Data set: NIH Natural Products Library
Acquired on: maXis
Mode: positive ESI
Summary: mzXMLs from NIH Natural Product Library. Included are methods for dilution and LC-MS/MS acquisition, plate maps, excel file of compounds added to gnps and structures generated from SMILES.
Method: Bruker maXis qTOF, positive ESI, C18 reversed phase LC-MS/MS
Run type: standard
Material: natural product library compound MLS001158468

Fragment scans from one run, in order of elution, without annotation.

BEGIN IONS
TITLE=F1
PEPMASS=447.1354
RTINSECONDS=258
134.990 82
149.068 75
176.062 98
191.118 90
205.145 100
206.979 37
219.979 53
228.058 90
233.932 55
235.014 82
242.939 73
248.101 69
260.940 76
276.927 25
288.916 73
298.864 63
305.055 88
317.137 94
329.238 80
330.105 63
341.222 69
402.117 69
END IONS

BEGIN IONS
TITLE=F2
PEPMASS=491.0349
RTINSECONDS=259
101.968 46
156.950 49
168.007 51
177.054 67
184.101 50
186.088 68
204.894 37
227.082 36
237.062 53
278.859 54
287.868 33
290.969 50
324.140 58
324.187 65
340.142 42
344.133 68
345.134 49
361.126 35
368.138 35
378.110 33
393.856 60
405.217 64
417.102 72
471.280 44
473.192 43
489.254 36
489.333 100
491.034 39
END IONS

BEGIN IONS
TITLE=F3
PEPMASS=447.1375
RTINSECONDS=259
130.075 69
134.057 98
146.886 44
188.070 69
189.109 45
237.152 36
242.825 58
247.011 98
252.968 80
271.008 73
275.994 35
281.895 84
331.129 75
356.260 100
406.215 42
442.818 65
END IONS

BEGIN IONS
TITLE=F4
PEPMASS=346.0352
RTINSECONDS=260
105.030 39
130.068 37
132.081 100
140.953 32
143.000 35
159.096 26
170.062 34
178.894 51
187.079 49
205.118 4
206.911 26
229.940 29
230.133 35
236.836 28
250.908 38
273.136 9
303.791 30
END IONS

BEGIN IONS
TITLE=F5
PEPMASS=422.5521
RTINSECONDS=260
117.058 11
123.877 12
130.055 18
130.073 18
131.078 14
132.083 100
133.084 14
144.086 34
147.065 14
149.109 9
154.065 14
164.058 13
171.091 12
182.054 9
212.903 18
217.093 17
217.115 22
221.038 8
226.034 13
233.154 13
235.106 10
262.157 11
262.911 18
269.072 14
277.124 15
280.004 8
341.204 9
349.017 12
END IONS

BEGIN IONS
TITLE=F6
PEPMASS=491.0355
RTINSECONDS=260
121.031 43
130.069 42
132.085 64
156.086 45
200.069 93
236.916 51
237.061 98
238.063 46
253.072 51
261.082 55
261.806 48
265.104 45
265.179 44
282.025 52
282.858 45
332.144 100
333.144 45
342.993 63
350.114 50
352.872 45
396.134 39
409.165 50
429.097 40
438.848 61
444.159 50
450.786 54
451.183 69
473.205 49
END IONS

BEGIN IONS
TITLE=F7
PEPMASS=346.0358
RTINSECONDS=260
95.052 38
128.045 39
130.065 41
132.083 100
136.030 36
137.896 40
159.088 59
160.174 5
253.877 30
275.110 42
287.109 37
311.127 43
END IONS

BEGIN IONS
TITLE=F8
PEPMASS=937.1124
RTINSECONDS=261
117.951 13
130.066 28
130.139 14
131.078 11
132.081 100
133.085 12
152.170 13
159.088 21
159.105 12
187.088 81
188.095 18
270.275 11
273.134 19
293.128 18
310.152 33
311.155 12
318.157 50
338.885 11
346.154 79
347.152 54
469.157 14
469.228 46
470.214 20
471.239 23
491.204 22
676.704 11
707.744 11
720.097 11
END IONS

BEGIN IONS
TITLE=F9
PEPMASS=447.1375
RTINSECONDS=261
143.085 100
199.023 100
264.113 60
295.957 16
309.717 62
339.013 32
365.142 62
391.131 98
425.201 86
443.962 44
445.267 70
END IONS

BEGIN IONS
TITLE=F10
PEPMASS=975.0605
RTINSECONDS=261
178.091 19
237.063 22
299.905 27
316.833 27
374.115 22
455.051 35
464.298 22
491.206 49
492.205 19
505.168 26
505.237 28
506.219 21
507.174 69
508.180 100
550.924 21
552.846 20
607.731 19
616.170 33
623.210 24
639.367 21
709.959 19
713.198 22
726.740 21
760.227 19
784.620 19
803.955 22
841.002 20
846.842 19
END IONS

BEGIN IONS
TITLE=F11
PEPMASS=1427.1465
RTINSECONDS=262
176.937 8
230.115 7
241.196 6
332.151 4
373.199 5
386.277 6
387.244 5
390.934 8
428.297 5
429.426 5
433.482 6
436.047 6
457.926 5
470.192 5
473.755 6
483.416 4
491.144 6
491.202 100
491.274 7
492.204 40
493.203 5
493.219 11
660.100 6
682.453 9
787.790 4
982.183 7
1008.037 5
1256.745 5
END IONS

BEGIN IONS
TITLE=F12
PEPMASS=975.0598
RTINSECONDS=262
190.049 21
281.007 23
330.376 24
408.859 15
408.988 19
411.850 25
462.824 18
469.221 19
481.912 17
491.206 50
492.228 21
493.211 14
502.768 18
503.170 16
507.177 100
508.193 36
509.189 14
525.174 16
530.831 15
535.215 21
590.897 22
614.703 18
623.826 14
677.155 15
740.979 19
751.575 17
888.338 15
897.986 16
END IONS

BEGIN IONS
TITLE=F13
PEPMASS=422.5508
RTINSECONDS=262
117.066 46
125.049 30
130.065 95
131.069 41
132.080 100
133.084 38
134.974 48
141.050 65
144.078 55
160.987 39
162.956 71
171.093 70
175.115 57
188.070 45
191.109 46
199.186 41
206.041 26
217.099 43
233.084 39
244.126 34
271.123 41
279.904 45
281.130 38
288.168 42
300.078 51
304.110 46
314.213 35
341.134 35
END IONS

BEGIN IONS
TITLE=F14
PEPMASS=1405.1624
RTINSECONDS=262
132.083 66
158.961 32
307.155 40
310.158 13
318.173 30
319.150 37
338.258 21
346.156 15
365.081 33
393.725 14
413.253 15
455.807 24
469.234 23
470.205 19
471.207 22
491.201 100
492.207 25
507.178 28
603.788 20
712.076 23
889.044 37
909.726 19
943.995 16
983.094 29
1018.420 16
1031.080 18
1040.990 15
1331.878 36
END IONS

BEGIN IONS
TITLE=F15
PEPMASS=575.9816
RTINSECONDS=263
175.039 12
177.809 5
183.071 5
199.883 48
226.956 42
301.098 41
377.878 35
438.210 40
439.211 46
460.818 58
480.790 25
489.337 41
491.204 100
491.259 38
492.196 74
492.230 49
508.183 31
526.585 11
528.742 20
549.089 34
END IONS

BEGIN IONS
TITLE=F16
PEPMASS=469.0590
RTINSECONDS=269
103.051 23
115.055 21
130.063 21
130.091 21
132.079 100
140.141 20
143.057 20
159.094 38
187.093 21
215.089 22
230.986 22
233.044 17
245.019 20
245.100 20
257.116 33
258.111 25
267.169 20
269.111 27
272.110 16
298.129 16
298.163 24
307.001 17
309.727 20
345.053 16
384.851 16
393.054 16
413.322 17
432.157 19
END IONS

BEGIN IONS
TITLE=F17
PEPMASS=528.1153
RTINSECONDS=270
99.933 52
128.949 44
144.082 47
156.073 43
159.094 56
174.126 87
175.131 41
185.099 60
191.153 70
205.967 50
206.956 37
216.047 42
216.226 50
220.872 37
223.917 47
255.090 42
273.198 41
283.163 40
300.898 52
310.157 100
311.163 84
322.140 39
355.933 63
372.212 41
388.121 41
396.823 42
401.212 43
442.052 60
END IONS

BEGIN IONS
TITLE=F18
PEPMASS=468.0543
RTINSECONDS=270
124.887 16
130.067 43
131.070 30
132.079 100
133.083 25
159.090 20
169.087 21
182.073 18
187.081 19
191.101 31
215.069 25
235.949 21
259.127 24
269.107 38
270.108 18
271.120 17
271.156 16
282.119 20
288.158 20
291.127 21
303.122 26
309.094 21
310.102 24
315.902 22
327.877 20
354.105 18
393.082 18
445.200 21
END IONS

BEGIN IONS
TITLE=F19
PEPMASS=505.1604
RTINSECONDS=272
107.961 49
113.960 6
132.083 100
132.135 9
187.086 19
199.857 6
208.893 6
216.902 45
220.987 51
227.205 33
267.185 57
281.003 33
283.019 10
322.126 26
332.191 29
384.241 36
407.086 51
407.938 6
439.173 38
442.294 54
447.310 39
449.911 29
479.756 27
490.412 6
499.275 8
END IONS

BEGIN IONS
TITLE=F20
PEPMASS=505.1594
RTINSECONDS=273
116.993 62
128.986 69
164.910 52
172.092 66
212.032 55
234.892 52
247.101 66
261.120 60
288.723 69
303.132 53
307.155 81
324.068 100
330.875 55
354.826 47
355.677 60
356.928 66
357.357 69
363.854 48
379.070 69
379.211 84
387.953 83
388.164 72
415.278 48
429.830 57
435.232 62
437.032 52
468.674 72
479.743 57
END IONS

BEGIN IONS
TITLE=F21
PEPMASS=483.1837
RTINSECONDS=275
115.053 33
124.078 25
130.069 53
132.080 100
136.076 32
139.017 33
144.075 28
147.048 36
155.068 37
168.084 40
170.079 34
171.087 66
192.076 27
241.082 35
256.111 40
258.122 32
277.081 25
289.132 35
291.112 36
298.125 28
308.129 33
331.100 42
337.936 35
363.186 30
368.840 44
382.169 40
440.333 29
481.243 36
END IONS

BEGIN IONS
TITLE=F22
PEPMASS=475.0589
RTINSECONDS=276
103.054 10
104.071 11
110.925 10
129.069 15
130.066 33
130.098 11
132.081 100
133.086 11
136.076 10
144.081 25
148.104 10
156.076 10
159.090 21
162.056 17
169.074 10
171.092 17
172.100 10
173.105 9
182.063 11
187.085 13
213.152 10
215.077 9
222.867 12
251.087 9
277.130 11
283.127 10
306.140 9
330.152 15
END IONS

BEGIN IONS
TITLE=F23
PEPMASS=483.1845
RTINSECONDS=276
130.065 16
131.074 28
132.080 100
133.080 22
143.069 17
150.095 24
156.081 19
158.094 24
159.094 22
169.082 17
170.081 17
178.077 17
185.108 37
187.089 44
188.081 19
198.108 17
210.990 26
271.106 25
272.130 17
283.119 17
284.128 18
287.992 23
289.111 17
297.145 16
307.112 22
313.123 19
344.162 17
371.187 18
END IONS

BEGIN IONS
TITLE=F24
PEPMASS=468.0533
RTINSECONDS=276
95.088 12
105.069 15
126.077 12
130.062 22
132.081 100
133.089 16
135.006 12
144.082 14
159.092 15
171.093 14
177.100 16
187.090 12
203.083 13
226.923 14
239.111 12
240.007 12
246.104 14
256.093 12
257.104 17
269.107 50
272.115 13
281.107 14
299.091 12
314.132 14
325.126 13
371.160 14
435.186 13
449.181 14
END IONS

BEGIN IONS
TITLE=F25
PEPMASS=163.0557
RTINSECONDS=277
107.046 100
133.086 31
161.103 42
END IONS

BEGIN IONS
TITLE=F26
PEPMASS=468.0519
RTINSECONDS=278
101.872 10
113.928 9
115.052 9
124.077 12
130.066 29
131.064 13
132.081 100
133.087 11
143.043 9
159.089 27
171.099 8
187.096 10
216.888 9
224.931 9
227.058 10
229.198 12
256.104 13
259.123 10
269.106 78
270.111 9
271.105 11
272.133 11
281.108 12
298.139 14
299.134 9
304.124 10
334.155 11
400.157 8
END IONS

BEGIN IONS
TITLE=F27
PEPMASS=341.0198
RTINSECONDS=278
118.061 5
120.878 5
121.028 14
125.118 4
131.012 9
148.990 6
149.024 100
150.030 6
151.192 5
158.099 6
161.018 6
163.037 6
167.032 14
173.078 6
192.035 7
200.038 6
205.077 6
213.049 7
213.071 6
213.234 5
221.061 7
230.076 6
266.954 7
267.066 7
284.051 4
286.077 6
296.876 6
302.059 6
END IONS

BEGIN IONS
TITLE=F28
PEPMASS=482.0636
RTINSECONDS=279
117.053 14
117.929 14
125.934 16
128.063 18
130.063 27
132.053 13
132.081 100
133.084 19
140.174 15
155.063 16
169.084 14
170.080 12
187.088 18
188.084 13
213.097 15
233.017 18
259.005 18
282.106 13
283.127 19
284.112 12
289.014 16
294.108 12
298.135 12
299.160 17
302.894 15
304.058 13
310.152 15
322.065 17
END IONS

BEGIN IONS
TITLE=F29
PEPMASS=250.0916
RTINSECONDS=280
105.864 15
109.028 20
110.034 38
116.001 55
117.008 46
122.014 28
131.014 27
147.983 36
148.990 33
149.026 100
150.056 22
165.122 26
167.002 27
171.020 30
175.007 27
175.042 31
177.049 19
180.925 38
184.988 24
189.988 30
192.013 30
195.109 14
198.925 34
205.017 20
207.002 47
229.039 31
233.009 29
248.235 23
END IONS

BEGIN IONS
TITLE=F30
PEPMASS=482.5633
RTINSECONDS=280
104.973 26
115.055 20
124.081 21
130.065 68
132.082 100
158.089 25
158.106 21
170.093 19
171.083 19
175.089 27
185.107 20
186.109 26
187.085 33
213.100 39
219.000 20
225.905 21
274.044 23
281.037 20
285.139 24
287.098 19
295.126 19
297.134 19
303.042 20
311.141 22
325.155 20
330.170 20
341.142 24
368.134 20
END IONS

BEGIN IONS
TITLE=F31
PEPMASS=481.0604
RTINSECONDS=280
98.109 40
125.016 36
130.062 45
131.076 34
132.081 100
143.081 44
144.078 86
149.025 45
159.086 65
161.994 36
168.085 42
169.077 38
193.018 38
199.186 43
211.060 46
231.970 37
248.028 36
267.973 36
297.133 39
299.150 36
306.019 36
313.196 42
317.127 38
324.040 37
341.039 38
356.072 38
357.011 46
479.102 38
END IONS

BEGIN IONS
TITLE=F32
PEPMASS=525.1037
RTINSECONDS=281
124.132 29
132.083 100
158.081 25
159.098 42
171.096 27
186.124 24
187.090 37
188.087 29
191.068 24
204.940 24
215.156 21
233.114 29
238.112 29
263.250 27
265.989 22
266.038 30
297.040 32
305.243 22
306.036 24
338.910 20
339.174 22
356.267 24
374.797 21
377.054 29
385.015 21
387.087 21
406.067 21
495.919 19
END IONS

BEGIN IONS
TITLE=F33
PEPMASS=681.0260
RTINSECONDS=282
110.091 11
117.845 11
132.078 11
137.056 10
149.023 100
149.053 13
155.040 11
163.044 11
167.033 15
168.048 12
205.080 10
208.146 12
214.051 11
228.064 12
231.107 12
233.001 11
236.294 11
243.073 12
278.185 12
285.075 70
286.082 27
287.088 10
304.103 13
339.775 12
341.137 69
342.138 27
343.221 12
450.198 10
END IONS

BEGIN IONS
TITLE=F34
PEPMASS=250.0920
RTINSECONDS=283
106.007 33
106.998 29
115.053 26
121.028 27
122.021 29
122.041 31
123.012 38
130.989 32
135.038 33
140.031 100
147.988 34
148.985 32
149.024 77
167.002 34
175.004 32
184.993 33
186.004 26
187.010 30
190.996 37
197.012 26
199.020 34
199.981 32
203.010 26
211.036 36
215.002 30
225.017 25
233.014 78
234.017 27
END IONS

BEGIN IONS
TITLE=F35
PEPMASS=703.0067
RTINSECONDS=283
135.004 21
149.019 25
150.029 14
166.093 31
196.099 23
213.202 17
217.093 11
250.174 23
257.109 17
291.095 12
342.131 11
363.116 100
364.124 37
364.351 8
364.690 7
365.119 15
371.272 12
379.082 13
379.749 13
380.078 13
416.106 12
433.121 23
439.119 16
530.102 19
565.145 10
583.157 21
619.192 13
621.417 17
END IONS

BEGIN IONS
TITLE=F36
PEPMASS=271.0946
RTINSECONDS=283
114.007 59
114.056 44
125.020 44
126.012 53
130.027 42
132.037 44
137.016 68
139.027 49
140.028 52
141.023 46
148.029 50
148.057 47
158.074 43
164.987 41
167.048 40
171.018 46
176.045 42
178.022 43
180.022 47
185.034 49
193.013 45
196.044 54
215.013 42
217.994 40
227.069 40
233.017 46
251.015 100
269.080 40
END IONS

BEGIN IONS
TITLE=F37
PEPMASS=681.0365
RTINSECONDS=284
120.856 21
137.060 14
149.023 100
164.050 13
165.127 18
167.034 15
168.035 12
216.947 15
218.265 20
225.122 21
243.728 19
271.064 15
285.076 29
294.077 20
341.137 45
342.133 14
343.159 19
412.978 13
421.066 19
485.247 14
503.273 16
522.705 15
563.387 12
584.321 15
589.142 15
598.123 12
633.051 19
677.849 12
END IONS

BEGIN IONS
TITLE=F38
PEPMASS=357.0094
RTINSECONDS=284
109.066 46
119.058 43
132.083 31
136.051 31
147.040 65
149.029 37
153.028 39
154.026 30
161.020 34
165.015 100
167.169 24
171.041 47
173.127 35
173.161 31
177.014 53
179.041 37
191.038 23
191.068 26
196.074 26
237.066 40
268.136 24
269.082 50
285.079 34
297.112 38
324.269 35
338.112 26
339.123 28
353.014 38
END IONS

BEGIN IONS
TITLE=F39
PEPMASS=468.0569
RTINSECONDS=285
115.055 30
129.056 33
130.073 35
131.074 34
132.082 100
133.949 33
153.020 29
159.089 32
165.025 29
170.077 35
221.002 29
222.994 28
232.974 30
233.223 30
250.184 29
256.102 34
269.109 57
271.127 39
272.061 33
274.018 40
286.091 31
314.146 31
326.902 31
336.971 31
361.046 41
377.062 29
419.157 31
447.138 29
END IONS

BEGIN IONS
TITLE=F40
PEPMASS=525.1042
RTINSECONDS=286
115.059 29
130.066 22
131.069 19
132.081 42
144.080 26
159.089 21
186.125 100
187.086 64
193.054 21
202.044 23
202.106 21
218.927 29
232.956 29
241.125 20
249.054 18
267.175 25
293.131 21
294.145 32
307.112 28
311.154 22
320.178 18
320.880 18
329.205 25
346.155 25
367.214 31
408.026 21
412.012 32
496.162 20
END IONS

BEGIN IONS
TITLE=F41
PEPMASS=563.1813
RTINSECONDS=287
117.992 70
132.083 60
184.090 100
193.137 60
227.103 58
248.038 83
254.769 85
301.070 70
302.945 52
335.219 70
345.145 78
371.225 72
400.327 45
422.991 40
423.724 47
441.955 58
446.292 90
453.367 87
475.363 42
487.314 53
487.344 45
499.110 40
505.330 60
526.867 40
542.157 82
543.186 42
561.159 58
561.333 60
END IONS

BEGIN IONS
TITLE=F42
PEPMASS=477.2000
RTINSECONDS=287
105.079 12
116.958 13
132.081 46
175.089 13
187.094 12
188.100 13
200.099 13
206.084 12
207.085 15
226.060 13
234.017 14
248.301 12
249.887 12
250.177 100
251.179 49
253.078 12
254.115 14
271.120 12
274.146 14
286.132 17
305.176 12
315.166 16
318.148 14
321.126 12
384.218 15
395.025 16
463.247 13
475.338 12
END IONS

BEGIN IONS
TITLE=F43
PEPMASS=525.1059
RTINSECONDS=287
130.068 50
131.071 47
132.084 68
133.082 100
159.089 40
171.104 31
175.089 50
175.951 46
182.947 35
186.137 32
187.087 56
188.141 37
200.153 54
250.177 34
251.182 34
265.139 31
266.103 35
284.064 33
293.125 35
298.039 43
298.861 31
329.049 31
372.888 52
374.138 43
374.222 43
378.272 34
383.917 37
399.806 39
END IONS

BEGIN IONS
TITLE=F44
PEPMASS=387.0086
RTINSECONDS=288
117.029 29
118.033 18
118.869 13
137.060 29
145.032 26
153.020 30
153.055 22
157.944 18
163.052 32
164.826 19
165.016 100
177.015 23
177.061 35
179.032 20
193.043 16
219.063 43
235.105 20
237.069 25
266.054 20
269.121 23
276.968 21
285.095 15
302.831 14
316.096 18
336.909 14
351.079 30
END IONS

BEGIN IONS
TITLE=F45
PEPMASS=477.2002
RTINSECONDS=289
111.016 15
114.878 11
130.066 23
132.082 64
133.073 12
152.150 12
159.094 15
162.056 12
171.093 10
199.091 12
222.906 11
250.176 100
251.178 30
265.104 13
268.152 13
283.120 11
295.054 11
305.125 13
311.116 10
312.145 10
313.194 10
330.168 12
331.160 10
335.070 10
335.212 12
391.237 9
397.466 13
401.276 10
END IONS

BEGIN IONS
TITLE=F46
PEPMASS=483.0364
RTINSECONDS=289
116.924 29
117.092 28
128.884 39
130.064 63
132.082 100
145.080 30
146.058 43
147.065 35
156.086 30
158.071 34
163.032 28
168.084 34
187.083 27
201.067 59
202.061 29
216.897 27
238.988 31
241.103 30
250.183 27
270.115 36
271.133 29
277.206 32
285.791 32
292.914 32
297.136 28
298.070 30
345.182 30
393.062 28
END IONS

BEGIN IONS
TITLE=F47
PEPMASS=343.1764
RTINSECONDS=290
99.095 8
104.061 10
149.025 7
149.119 3
155.066 10
159.089 14
165.163 10
183.170 9
183.177 8
189.073 12
193.093 10
197.096 14
218.962 10
234.883 13
238.976 5
240.155 3
240.232 100
240.291 5
240.736 3
240.868 3
241.238 13
249.048 8
282.246 8
294.238 1
296.200 8
333.153 11
END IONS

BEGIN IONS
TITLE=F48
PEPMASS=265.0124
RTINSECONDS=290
95.015 62
120.990 48
132.083 50
145.995 47
147.043 53
148.039 51
152.966 33
156.820 69
158.094 67
160.077 18
161.045 43
162.055 57
168.069 47
174.061 46
176.073 47
183.055 50
190.044 78
191.060 46
195.045 13
205.078 100
206.086 43
END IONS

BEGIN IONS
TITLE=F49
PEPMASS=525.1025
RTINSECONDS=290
128.049 25
130.065 49
131.072 22
132.081 100
132.112 15
133.117 18
144.073 21
156.086 21
158.064 20
159.087 54
174.124 17
180.153 19
186.126 17
186.202 17
187.084 21
189.087 18
211.138 15
214.771 18
215.158 25
216.150 15
216.179 18
250.168 18
274.133 16
275.152 17
293.133 20
329.198 18
429.261 18
510.262 18
END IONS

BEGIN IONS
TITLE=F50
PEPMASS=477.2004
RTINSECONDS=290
96.906 14
103.117 14
117.064 15
126.908 20
130.064 13
132.082 32
153.895 15
159.114 17
175.954 14
176.924 14
177.057 16
182.095 13
185.077 13
185.096 13
215.124 14
250.177 100
251.125 14
272.160 17
303.101 13
305.128 13
312.142 15
363.175 14
373.096 13
380.968 12
429.282 13
430.280 13
457.117 13
469.234 12
END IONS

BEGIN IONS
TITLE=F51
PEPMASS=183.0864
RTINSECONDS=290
115.945 100
130.998 97
138.034 95
170.080 70
END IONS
